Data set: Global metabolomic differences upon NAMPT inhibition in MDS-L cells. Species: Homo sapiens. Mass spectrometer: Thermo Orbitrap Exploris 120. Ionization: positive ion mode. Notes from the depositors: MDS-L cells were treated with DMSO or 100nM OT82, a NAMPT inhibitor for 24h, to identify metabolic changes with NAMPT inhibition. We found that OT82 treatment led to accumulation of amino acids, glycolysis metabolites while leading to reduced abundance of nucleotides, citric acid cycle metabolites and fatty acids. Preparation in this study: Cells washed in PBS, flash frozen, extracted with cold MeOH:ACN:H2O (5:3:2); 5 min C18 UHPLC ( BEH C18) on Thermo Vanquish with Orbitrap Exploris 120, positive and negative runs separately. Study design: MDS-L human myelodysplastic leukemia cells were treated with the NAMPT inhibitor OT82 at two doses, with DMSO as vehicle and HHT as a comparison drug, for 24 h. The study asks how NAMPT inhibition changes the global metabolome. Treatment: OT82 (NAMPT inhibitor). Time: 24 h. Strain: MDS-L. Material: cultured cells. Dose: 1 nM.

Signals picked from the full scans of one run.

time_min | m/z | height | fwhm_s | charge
3.95 | 280.915 | 2.9e5 | 7 | -
3.95 | 242.884 | 1.4e5 | 7 | -
3.96 | 714.644 | 3.5e5 | 4 | -
3.97 | 119.029 | 3.8e5 | 4 | -
3.97 | 714.726 | 2.5e5 | 4 | -
3.97 | 118.029 | 1.1e5 | 2 | -
3.97 | 169.006 | 1.1e5 | 4 | -
3.97 | 247.468 | 1.3e5 | 9 | -
3.97 | 259.894 | 5.0e5 | 8 | -
3.97 | 114.964 | 5.0e5 | 14 | -
3.97 | 131.930 | 2.2e5 | 11 | -
3.97 | 224.012 | 1.9e5 | 11 | -
3.97 | 83.536 | 1.9e5 | 4 | -
3.97 | 213.983 | 1.7e5 | 8 | -
3.97 | 129.536 | 1.5e5 | 2 | -
3.97 | 160.971 | 1.4e5 | 6 | -
3.98 | 105.520 | 5.0e5 | 6 | -
3.98 | 96.961 | 1.8e5 | 20 | -
3.98 | 110.009 | 1.8e5 | 3 | -
3.98 | 111.530 | 1.6e5 | 5 | -
3.98 | 149.940 | 1.1e5 | 4 | -
3.98 | 142.991 | 9.3e4 | 2 | -
3.98 | 857.672 | 2.3e5 | 2 | -
3.98 | 191.001 | 1.8e5 | 4 | -
3.98 | 161.494 | 1.5e5 | 9 | -
3.98 | 132.102 | 1.3e5 | 2 | -
3.98 | 82.022 | 1.2e5 | 7 | -
3.98 | 119.515 | 1.2e5 | 7 | -
3.98 | 100.932 | 1.1e5 | 3 | -
3.99 | 117.027 | 2.1e5 | 3 | -
3.99 | 77.001 | 2.0e5 | 4 | -
3.99 | 113.029 | 1.4e5 | 6 | -
3.99 | 122.964 | 1.3e5 | 11 | -
3.99 | 114.967 | 4.9e5 | 10 | -
3.99 | 174.953 | 4.7e5 | 9 | -
3.99 | 779.519 | 4.6e5 | 2 | -
3.99 | 181.996 | 2.8e5 | 3 | -
3.99 | 107.518 | 2.1e5 | 10 | -
3.99 | 193.989 | 1.2e5 | 7 | -
4.00 | 170.096 | 2.1e5 | 9 | -
4.00 | 318.887 | 2.1e5 | 8 | -
4.00 | 97.969 | 1.9e5 | 11 | -
4.00 | 184.989 | 1.3e5 | 6 | -
4.00 | 94.547 | 1.2e5 | 6 | -
4.00 | 166.004 | 1.0e5 | 6 | -
4.00 | 98.016 | 3.4e5 | 4 | -
4.00 | 117.530 | 2.7e5 | 14 | -
4.00 | 910.088 | 1.7e5 | 2 | -
4.00 | 129.536 | 1.1e5 | 5 | -
4.00 | 88.076 | 8.9e4 | 3 | -
4.01 | 213.946 | 2.3e5 | 4 | -
4.01 | 183.021 | 2.1e5 | 14 | -
4.01 | 131.035 | 1.9e5 | 4 | -
4.01 | 67.996 | 1.4e5 | 6 | -
4.01 | 169.002 | 8.8e4 | 6 | -
4.01 | 125.536 | 1.6e5 | 9 | -
4.01 | 426.218 | 1.5e5 | 14 | -
4.01 | 160.973 | 1.2e5 | 4 | -
4.01 | 172.991 | 1.2e5 | 6 | -
4.01 | 69.994 | 1.1e5 | 4 | -
4.01 | 107.020 | 4.4e5 | 14 | -
4.01 | 119.029 | 3.5e5 | 6 | -
4.01 | 89.011 | 2.1e5 | 12 | -
4.01 | 126.987 | 1.6e5 | 6 | -
4.01 | 359.819 | 1.6e5 | 5 | -
4.01 | 721.240 | 1.6e5 | 2 | -
4.01 | 221.994 | 1.4e5 | 3 | -
4.01 | 183.982 | 1.4e5 | 7 | -
4.01 | 127.979 | 1.3e5 | 10 | -
4.01 | 132.978 | 1.3e5 | 5 | -
4.01 | 99.516 | 1.2e5 | 1 | -
4.01 | 120.526 | 1.2e5 | 6 | -
4.01 | 235.960 | 1.2e5 | 3 | -
4.01 | 387.814 | 6.8e4 | 2 | -
4.02 | 305.899 | 3.8e5 | 10 | -
4.02 | 142.962 | 3.3e5 | 12 | -
4.02 | 779.609 | 2.5e5 | 2 | -
4.02 | 249.939 | 2.1e5 | 13 | -
4.02 | 157.974 | 2.1e5 | 11 | -
4.02 | 163.984 | 1.8e5 | 10 | -
4.02 | 145.986 | 1.8e5 | 5 | -
4.02 | 101.012 | 1.5e5 | 3 | -
4.02 | 119.517 | 1.3e5 | 2 | -
4.02 | 326.920 | 1.3e5 | 6 | -
4.02 | 197.001 | 1.1e5 | 9 | -
4.02 | 172.006 | 4.8e5 | 12 | -
4.02 | 138.495 | 2.2e5 | 8 | -
4.02 | 714.726 | 1.7e5 | 4 | -
4.02 | 285.894 | 1.7e5 | 9 | -
4.02 | 155.987 | 1.6e5 | 5 | -
4.02 | 123.964 | 1.5e5 | 8 | -
4.02 | 154.979 | 1.4e5 | 7 | -
4.02 | 196.997 | 1.4e5 | 4 | -
4.02 | 160.006 | 1.4e5 | 9 | -
4.02 | 857.270 | 1.3e5 | 4 | -
4.02 | 116.962 | 1.2e5 | 5 | -
4.02 | 158.972 | 1.0e5 | 6 | -
4.02 | 249.957 | 1.0e5 | 6 | -
4.02 | 139.018 | 8.5e4 | 5 | -
4.03 | 138.980 | 2.1e5 | 3 | -
